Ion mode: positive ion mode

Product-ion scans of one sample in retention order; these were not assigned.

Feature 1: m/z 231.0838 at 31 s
Ion m/z:
81.0320 97.0647 116.0082 138.0218 165.0766 186.0911 195.0846 212.1262 215.0856 231.0836
relative abundance:
8 8 8 7 12 7 11 8 9 100

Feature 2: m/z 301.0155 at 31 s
Ion m/z:
177.0117 185.0811 186.0928 204.0346 221.0087 221.0593 222.0646 223.0544 282.1013 299.1212
relative abundance:
4 21 17 6 5 100 10 11 4 4

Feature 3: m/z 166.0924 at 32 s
Ion m/z:
119.0336 120.0808 121.0642 121.0862 133.0281 134.0484 136.1784 137.0828 139.1117 151.0450
relative abundance:
4 100 4 7 4 5 5 5 3 4

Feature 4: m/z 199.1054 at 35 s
Ion m/z:
100.0761 141.0170 152.0717 153.0933 155.0712 157.0827 181.0858 189.0385 190.9652 197.0701
relative abundance:
100 59 55 91 77 50 96 59 62 52

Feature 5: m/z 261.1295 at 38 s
Ion m/z:
126.0502 127.0746 133.0245 139.1144 180.0759 190.0510 197.1285 244.0936 255.1159 261.1296
relative abundance:
12 10 8 11 9 8 11 12 10 100

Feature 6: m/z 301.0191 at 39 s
Ion m/z:
102.0918 151.0409 168.0636 185.0803 186.0902 187.0921 221.0594 222.0610 223.0577 299.1090
relative abundance:
7 7 5 12 27 10 100 13 10 5

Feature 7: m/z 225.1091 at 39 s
Ion m/z:
128.0606 134.0569 167.0582 179.1493 187.0222 189.0429 207.1344 212.0603 220.0312 225.1070
relative abundance:
9 8 9 11 8 9 9 12 9 100

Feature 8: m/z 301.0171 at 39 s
Ion m/z:
133.0844 185.0823 186.0894 187.0948 219.0424 221.0596 222.0665 223.0554 299.1115 301.0145
relative abundance:
8 35 81 8 16 100 22 24 8 37

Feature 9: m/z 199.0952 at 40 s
Ion m/z:
95.0462 105.0691 138.0884 139.0740 144.0426 145.0529 147.0813 155.0234 181.0858 199.0959
relative abundance:
9 9 9 14 9 10 9 9 18 100

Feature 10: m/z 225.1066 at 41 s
Ion m/z:
81.0291 85.0636 143.0501 158.0552 161.0493 181.0538 186.0574 195.0673 206.0798 225.1092
relative abundance:
8 12 9 12 10 9 11 9 19 100

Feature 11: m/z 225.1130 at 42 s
Ion m/z:
87.0450 136.0786 136.9172 197.1025 206.0784 209.1151 209.1449 214.2471 215.0621 223.0564
relative abundance:
32 32 38 38 100 34 44 40 41 66

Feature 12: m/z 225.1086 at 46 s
Ion m/z:
90.0616 99.0458 127.0477 137.0314 137.0520 147.0428 151.0727 178.0746 180.1050 225.1105
relative abundance:
11 8 8 9 9 8 8 7 9 100

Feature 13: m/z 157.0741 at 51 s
Ion m/z:
97.0641 100.0372 111.0818 118.0434 124.9952 134.0128 138.0479 139.0826 141.0940 153.0324
relative abundance:
100 26 24 30 25 29 23 24 80 37

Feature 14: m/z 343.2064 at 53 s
Ion m/z:
180.0953 181.0831 182.0888 183.0997 184.1009
relative abundance:
2 10 2 100 12

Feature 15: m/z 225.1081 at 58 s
Ion m/z:
97.0661 159.0503 165.0925 166.0475 193.0419 201.0755 203.0598 207.0564 209.1188 225.1119
relative abundance:
7 9 6 10 10 7 7 11 7 100

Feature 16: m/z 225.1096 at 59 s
Ion m/z:
108.0424 124.0521 141.0479 149.0139 165.0778 189.0921 191.1422 194.0512 197.0157 225.1123
relative abundance:
4 4 4 4 4 4 6 4 4 100

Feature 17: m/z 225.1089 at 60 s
Ion m/z:
83.0235 143.1031 165.0796 172.0704 185.0431 185.0787 196.0561 198.0731 223.1214 225.1116
relative abundance:
5 6 6 6 5 5 5 6 6 100

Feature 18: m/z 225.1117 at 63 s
Ion m/z:
94.0724 129.0543 147.0654 164.0436 165.0864 167.0703 173.0507 178.0420 197.0511 225.1102
relative abundance:
9 8 5 6 9 7 5 6 5 100

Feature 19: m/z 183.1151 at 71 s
Ion m/z:
95.0866 99.0450 123.0797 125.0597 133.0302 137.0975 155.1084 165.0922 167.1097 168.0375
relative abundance:
19 40 35 44 29 22 37 100 17 15

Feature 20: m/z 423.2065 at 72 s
Ion m/z:
139.0392 181.0820 221.0776 223.0938 224.0962 225.0756 225.1080 226.1142 291.0890 365.1226
relative abundance:
8 7 8 100 11 8 56 7 13 7

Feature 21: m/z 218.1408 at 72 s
Ion m/z:
97.0680 101.0556 143.0514 146.0413 165.0868 177.0333 180.0335 183.1019 191.0703 201.1113
relative abundance:
8 9 8 9 11 9 7 100 8 25

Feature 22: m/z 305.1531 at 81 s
Ion m/z:
127.0811 137.0591 158.0894 177.0137 191.0765 198.0499 210.0803 224.8199 225.0937 249.0541
relative abundance:
25 100 25 30 61 26 28 37 30 26

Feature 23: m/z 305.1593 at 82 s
Ion m/z:
101.0544 112.9884 134.0598 137.0538 142.0631 221.0706 259.0296 261.0842 265.0510 305.1593
relative abundance:
11 17 10 15 10 10 13 11 10 100

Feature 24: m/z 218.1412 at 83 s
Ion m/z:
109.1095 123.0840 139.0803 144.0777 155.1063 157.0805 165.0959 183.1012 201.1108 214.9892
relative abundance:
5 7 8 6 13 5 15 100 13 6

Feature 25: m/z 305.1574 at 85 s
Ion m/z:
122.0376 137.0591 147.0537 163.1089 165.0525 168.0702 215.0616 273.1141 303.1524 305.1544
relative abundance:
7 46 6 5 8 5 6 6 8 100

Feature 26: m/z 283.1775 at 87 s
Ion m/z:
89.0659 151.0746 177.1101 209.0766 218.0605 222.0182 230.0413 236.0870 239.1473 273.0727
relative abundance:
62 82 100 67 85 72 80 92 90 100

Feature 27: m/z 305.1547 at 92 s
Ion m/z:
137.0594 146.0698 152.0620 212.0676 213.0954 231.0197 263.0742 265.1333 288.0801 305.1576
relative abundance:
39 4 11 3 5 3 7 3 3 100

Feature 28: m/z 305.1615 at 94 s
Ion m/z:
131.9764 137.0588 138.0623 187.0518 196.0710 199.0284 211.0163 227.0594 254.0613 263.1159
relative abundance:
7 100 12 6 6 6 7 8 8 8

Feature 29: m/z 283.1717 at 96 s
Ion m/z:
133.0877 167.0728 177.1131 239.0670 244.0370 257.0678 262.0706 265.1395 273.1190 281.1390
relative abundance:
100 32 48 33 28 27 30 53 27 60

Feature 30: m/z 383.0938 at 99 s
Ion m/z:
152.0988 199.0252 221.0730 223.0948 228.0947 261.1433 271.0168 333.0554 381.1766 383.0947
relative abundance:
11 9 15 14 15 10 11 10 10 100
